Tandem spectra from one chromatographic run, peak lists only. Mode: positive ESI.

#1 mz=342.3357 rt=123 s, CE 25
283.2622 (100%)
342.3351 (56%)

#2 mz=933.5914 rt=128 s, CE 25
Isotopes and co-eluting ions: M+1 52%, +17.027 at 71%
155.0101 (5%)
216.0625 (5%)
282.2782 (5%)
308.2940 (5%)
313.2727 (75%)
339.2884 (100%)
393.2386 (8%)
419.2544 (7%)
436.2815 (21%)
454.2917 (31%)
462.2966 (25%)
480.3073 (39%)

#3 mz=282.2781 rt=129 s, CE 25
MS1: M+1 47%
95.0855 (1%)
247.2419 (1%)
252.2675 (1%)
264.2675 (1%)
282.2782 (100%)

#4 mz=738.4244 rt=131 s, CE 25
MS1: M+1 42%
102.1279 (100%)

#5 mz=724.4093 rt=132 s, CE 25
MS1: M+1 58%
88.1124 (100%)

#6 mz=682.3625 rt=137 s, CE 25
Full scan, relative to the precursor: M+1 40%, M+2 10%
393.0822 (5%)
525.1776 (23%)
581.2415 (100%)
637.3044 (81%)
682.3629 (5%)

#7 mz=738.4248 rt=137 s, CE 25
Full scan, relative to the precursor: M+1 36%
102.1279 (100%)

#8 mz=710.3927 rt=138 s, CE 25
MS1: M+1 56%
95.0859 (7%)
184.0729 (100%)
197.2134 (7%)
324.7229 (9%)
339.9158 (8%)
403.4867 (8%)
609.3989 (9%)

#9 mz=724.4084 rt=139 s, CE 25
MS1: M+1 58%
88.1124 (100%)

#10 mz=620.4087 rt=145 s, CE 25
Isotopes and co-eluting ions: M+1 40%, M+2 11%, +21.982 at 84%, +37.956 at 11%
185.0977 (100%)
576.4176 (51%)
620.4073 (12%)

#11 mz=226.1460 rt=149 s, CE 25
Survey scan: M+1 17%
183.0913 (2%)
211.1225 (45%)
226.1457 (100%)

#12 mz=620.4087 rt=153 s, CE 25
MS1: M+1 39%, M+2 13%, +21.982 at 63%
185.0978 (100%)
517.3449 (10%)
576.4182 (73%)
620.4091 (13%)

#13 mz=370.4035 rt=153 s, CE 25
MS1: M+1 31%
301.2087 (1%)
301.2417 (1%)
311.2844 (1%)
370.4034 (100%)

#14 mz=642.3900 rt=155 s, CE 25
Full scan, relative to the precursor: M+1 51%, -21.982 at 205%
159.0778 (5%)
184.0723 (8%)
191.9958 (11%)
192.0562 (47%)
251.0692 (6%)
299.0814 (7%)
414.3098 (7%)
539.3278 (8%)
555.3214 (100%)
568.3506 (8%)
583.3141 (6%)
642.3902 (47%)

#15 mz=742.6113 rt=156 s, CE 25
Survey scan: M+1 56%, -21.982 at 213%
107.8820 (1%)
184.0729 (5%)
312.8876 (1%)
318.3124 (2%)
340.3559 (4%)
356.0633 (1%)
742.6165 (100%)

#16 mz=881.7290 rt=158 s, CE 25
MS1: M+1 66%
104.1071 (50%)
184.0729 (73%)
506.3598 (15%)
524.3699 (100%)
822.5118 (5%)

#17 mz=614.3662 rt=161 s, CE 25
104.1072 (28%)
122.0600 (13%)
140.0702 (12%)
158.0809 (17%)
176.0914 (13%)
220.0365 (10%)
294.0733 (5%)
341.3041 (100%)
487.2786 (34%)
542.3232 (25%)
546.3518 (26%)
560.3334 (22%)

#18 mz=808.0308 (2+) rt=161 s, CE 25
86.0969 (9%)
104.1072 (76%)
184.0730 (100%)
185.0765 (4%)
487.2784 (72%)
488.2821 (10%)
546.3518 (84%)
547.3561 (15%)
1069.7131 (5%)

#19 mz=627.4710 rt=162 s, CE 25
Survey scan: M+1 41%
104.1072 (100%)

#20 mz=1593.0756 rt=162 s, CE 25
86.0968 (7%)
104.1072 (76%)
487.2783 (56%)
538.3856 (5%)
546.3515 (100%)
1069.7150 (31%)

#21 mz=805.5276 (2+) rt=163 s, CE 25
86.0969 (4%)
104.1071 (100%)
105.1105 (7%)
184.0732 (7%)
506.3616 (4%)
543.3438 (9%)
543.8450 (12%)
805.5265 (13%)
983.5785 (4%)

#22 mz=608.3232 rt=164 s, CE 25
84.9116 (6%)
86.0967 (5%)
104.1072 (100%)
184.0729 (36%)
447.2151 (5%)
477.2298 (5%)
503.2440 (5%)
506.2905 (17%)
562.3162 (17%)

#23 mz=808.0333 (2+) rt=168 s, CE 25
86.0968 (8%)
104.1072 (64%)
146.9812 (5%)
184.0730 (100%)
185.0765 (7%)
487.2785 (63%)
488.2822 (8%)
546.3514 (84%)
547.3559 (13%)
1069.7212 (5%)

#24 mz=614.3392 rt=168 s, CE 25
104.1071 (9%)
122.0600 (11%)
140.0702 (13%)
158.0809 (17%)
176.0914 (14%)
220.0365 (10%)
294.0733 (5%)
341.3040 (100%)
487.2787 (12%)
542.3229 (25%)
546.3510 (10%)
560.3331 (22%)

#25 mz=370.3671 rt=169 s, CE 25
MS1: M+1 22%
311.2933 (100%)
370.3661 (63%)

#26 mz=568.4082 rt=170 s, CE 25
86.0968 (5%)
104.1072 (8%)
184.0729 (100%)

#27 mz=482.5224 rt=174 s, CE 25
155.0099 (5%)
310.3091 (7%)
341.3041 (100%)
421.2695 (4%)

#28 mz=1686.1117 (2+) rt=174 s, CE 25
341.3040 (39%)
342.3076 (8%)
421.2707 (5%)
464.3127 (27%)
465.3160 (6%)
482.3231 (100%)
483.3265 (22%)

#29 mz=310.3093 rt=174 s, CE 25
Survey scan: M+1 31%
77.5747 (1%)
310.3094 (100%)

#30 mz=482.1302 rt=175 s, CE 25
155.0098 (4%)
310.3091 (7%)
341.3040 (100%)
421.2706 (4%)

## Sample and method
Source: Mus musculus
Acquired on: Thermo Q Exactive Plus Orbitrap
This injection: material: liver; method: positive mode, reversed phase C18; treatment: 24 h fasting, no NAC; genotype: wild type; chromatography: Reversed phase; ACQUITY UPLC CSH C18 (100 x 2.1mm,1.7um)
Study: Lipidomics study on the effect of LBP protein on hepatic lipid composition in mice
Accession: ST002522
